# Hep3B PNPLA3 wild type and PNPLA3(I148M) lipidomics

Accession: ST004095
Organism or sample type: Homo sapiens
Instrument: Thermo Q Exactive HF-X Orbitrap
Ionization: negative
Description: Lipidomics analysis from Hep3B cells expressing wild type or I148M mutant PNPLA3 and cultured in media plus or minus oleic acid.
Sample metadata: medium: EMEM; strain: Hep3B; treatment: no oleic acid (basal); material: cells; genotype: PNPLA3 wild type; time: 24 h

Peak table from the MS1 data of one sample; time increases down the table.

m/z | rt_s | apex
734.5368 | 651 | 3.2e5
1583.1081 | 651 | 1.7e5
479.3514 | 651 | 1.7e5
914.5761 | 651 | 1.6e5
767.5210 | 651 | 1.5e5
831.6473 | 651 | 1.5e5
763.8927 | 651 | 1.4e5
685.4815 | 651 | 1.3e5
873.5527 | 651 | 1.3e5
1462.0711 | 652 | 2.9e5
822.5308 | 652 | 2.8e5
830.6001 | 652 | 2.3e5
1568.0687 | 652 | 2.1e5
769.6967 | 652 | 1.2e5
313.2382 | 652 | 8.4e4
944.5629 | 652 | 8.0e4
440.4196 | 652 | 6.0e4
1447.1237 | 653 | 3.8e5
898.4824 | 653 | 2.3e5
735.5817 | 653 | 1.8e5
763.4485 | 653 | 1.6e5
880.4877 | 653 | 1.4e5
720.5909 | 653 | 1.2e5
886.5055 | 653 | 1.2e5
892.4663 | 654 | 2.4e5
750.5933 | 654 | 2.3e5
1465.0732 | 654 | 1.4e5
768.6793 | 655 | 2.4e5
756.4112 | 655 | 2.3e5
1552.0397 | 657 | 3.5e5
713.5607 | 657 | 2.6e5
1479.1122 | 657 | 1.8e5
887.5589 | 658 | 2.6e5
1576.0772 | 659 | 2.8e5
777.9349 | 659 | 2.6e5
793.5345 | 659 | 2.5e5
890.5257 | 659 | 1.6e5
864.5750 | 659 | 1.4e5
1641.0949 | 662 | 3.1e5
1546.0840 | 662 | 2.8e5
1537.1158 | 662 | 2.5e5
814.6010 | 662 | 2.1e5
1570.0849 | 663 | 3.5e5
720.4982 | 664 | 3.6e5
802.9721 | 664 | 1.6e5
833.5266 | 665 | 2.9e5
802.6476 | 665 | 2.9e5
783.9055 | 665 | 2.5e5
722.5363 | 665 | 2.4e5
1642.0957 | 665 | 2.3e5
771.2690 | 665 | 2.1e5
206.6455 | 665 | 1.9e5
795.9769 | 665 | 1.7e5
840.5741 | 666 | 2.6e5
928.6062 | 666 | 2.5e5
956.5202 | 666 | 2.0e5
1626.0922 | 667 | 2.2e5
206.8912 | 667 | 1.3e5
746.5133 | 668 | 3.4e5
819.6800 | 668 | 2.7e5
768.5469 | 668 | 2.4e5
776.4122 | 669 | 2.3e5
761.5767 | 669 | 1.7e5
826.1104 | 669 | 2.4e5
776.1339 | 670 | 3.2e5
792.5542 | 670 | 2.6e5
1634.1374 | 670 | 2.5e5
302.8334 | 670 | 1.5e5
685.4823 | 672 | 1.3e5
920.5647 | 673 | 3.0e5
734.4971 | 673 | 1.9e5
1618.0963 | 673 | 1.4e5
782.4961 | 674 | 2.8e5
1616.0885 | 674 | 2.0e5
248.9602 | 674 | 1.8e5
1428.0083 | 674 | 1.8e5
823.5465 | 674 | 1.4e5
825.5522 | 674 | 1.3e5
856.5113 | 675 | 3.1e5
770.5799 | 675 | 1.4e5
1593.0917 | 675 | 2.2e5
689.5589 | 676 | 2.1e5
836.5824 | 676 | 1.7e5
900.5687 | 678 | 2.3e5
868.4654 | 679 | 3.4e5
739.8802 | 679 | 2.3e5
715.5490 | 679 | 2.3e5
701.5842 | 679 | 1.6e5
1501.0192 | 680 | 2.4e5
1527.0415 | 681 | 2.8e5
1601.0606 | 682 | 2.8e5
802.1460 | 683 | 2.6e5
200.6449 | 683 | 2.0e5
325.1843 | 683 | 1.9e5
200.6403 | 683 | 1.7e5
1669.1229 | 684 | 3.5e5
1015.5081 | 684 | 2.7e5
221.6441 | 684 | 2.5e5
802.9908 | 684 | 1.7e5
758.4032 | 685 | 3.9e5
302.8284 | 685 | 3.2e5
878.9127 | 685 | 2.7e5
221.6383 | 685 | 2.5e5
771.7373 | 685 | 2.5e5
795.9776 | 685 | 2.0e5
1526.0408 | 685 | 1.7e5
770.7202 | 686 | 3.0e5
232.9312 | 686 | 2.8e5
894.4826 | 686 | 2.8e5
764.9296 | 686 | 2.5e5
1513.0479 | 687 | 3.1e5
1506.0657 | 687 | 2.0e5
848.5453 | 688 | 2.4e5
299.9190 | 689 | 2.8e5
425.4002 | 689 | 1.9e5
1586.1356 | 689 | 2.5e5
1480.0385 | 689 | 1.8e5
789.5288 | 689 | 1.5e5
727.6473 | 689 | 1.3e5
1299.7766 | 690 | 1.7e5
932.5186 | 690 | 1.7e5
773.5755 | 690 | 9.9e4
300.0966 | 690 | 6.4e4
236.1052 | 691 | 7.9e4
793.5484 | 692 | 2.1e5
710.6500 | 692 | 2.1e5
1447.0577 | 692 | 1.8e5
815.5083 | 692 | 1.5e5
1430.0206 | 693 | 1.3e5
1446.0511 | 693 | 1.1e5
720.1034 | 693 | 1.1e5
708.9770 | 693 | 1.1e5
938.5356 | 693 | 1.1e5
1540.0595 | 693 | 9.2e4
715.6091 | 693 | 8.1e4
844.4664 | 694 | 1.9e5
714.1542 | 694 | 1.4e5
845.5356 | 694 | 1.4e5
850.4839 | 694 | 1.3e5
455.4110 | 694 | 1.1e5
819.5531 | 694 | 9.2e4
876.5767 | 694 | 8.0e4
1499.0874 | 695 | 3.5e5
1456.0361 | 696 | 2.1e5
885.5002 | 696 | 7.9e4
1526.0356 | 696 | 1.1e5
1519.0747 | 696 | 1.0e5
339.2001 | 696 | 7.6e4
1574.0371 | 696 | 7.5e4
1544.0838 | 696 | 7.3e4
224.8802 | 696 | 5.4e4
878.5165 | 697 | 3.3e5
1594.1036 | 697 | 1.7e5
876.4986 | 697 | 1.3e5
1542.0683 | 697 | 1.2e5
220.8772 | 697 | 8.4e4
202.6375 | 697 | 7.1e4
426.4039 | 697 | 6.6e4
1503.0463 | 697 | 6.0e4
723.4976 | 698 | 1.8e5
1622.0601 | 698 | 1.7e5
222.8780 | 698 | 1.5e5
719.5864 | 698 | 1.3e5
810.0922 | 698 | 1.2e5
810.9480 | 698 | 1.2e5
740.1412 | 698 | 1.2e5
736.5825 | 698 | 1.1e5
817.2969 | 698 | 1.0e5
743.6332 | 698 | 9.7e4
202.6325 | 698 | 9.1e4
495.4789 | 698 | 9.1e4
302.8277 | 698 | 8.6e4
901.5026 | 698 | 8.4e4
864.5773 | 699 | 3.4e5
1568.0907 | 699 | 3.0e5
859.5874 | 699 | 1.3e5
810.1132 | 699 | 1.3e5
1577.0579 | 699 | 1.2e5
740.9082 | 699 | 1.2e5
803.6098 | 699 | 9.4e4
1575.0438 | 699 | 8.9e4
803.8444 | 699 | 8.6e4
824.4866 | 699 | 8.6e4
219.8784 | 699 | 8.0e4
216.8793 | 699 | 7.4e4
900.5692 | 699 | 6.9e4
202.8836 | 699 | 5.8e4
1482.0523 | 700 | 2.0e5
1543.0747 | 700 | 1.1e5
895.4870 | 700 | 9.6e4
854.5133 | 700 | 8.8e4
757.6468 | 700 | 8.2e4
407.1690 | 700 | 6.9e4
870.4821 | 701 | 2.3e5
1500.0906 | 701 | 1.5e5
900.4992 | 701 | 1.5e5
740.1585 | 701 | 1.3e5
890.5919 | 701 | 1.1e5
843.5919 | 701 | 7.7e4
1530.0702 | 702 | 9.8e4
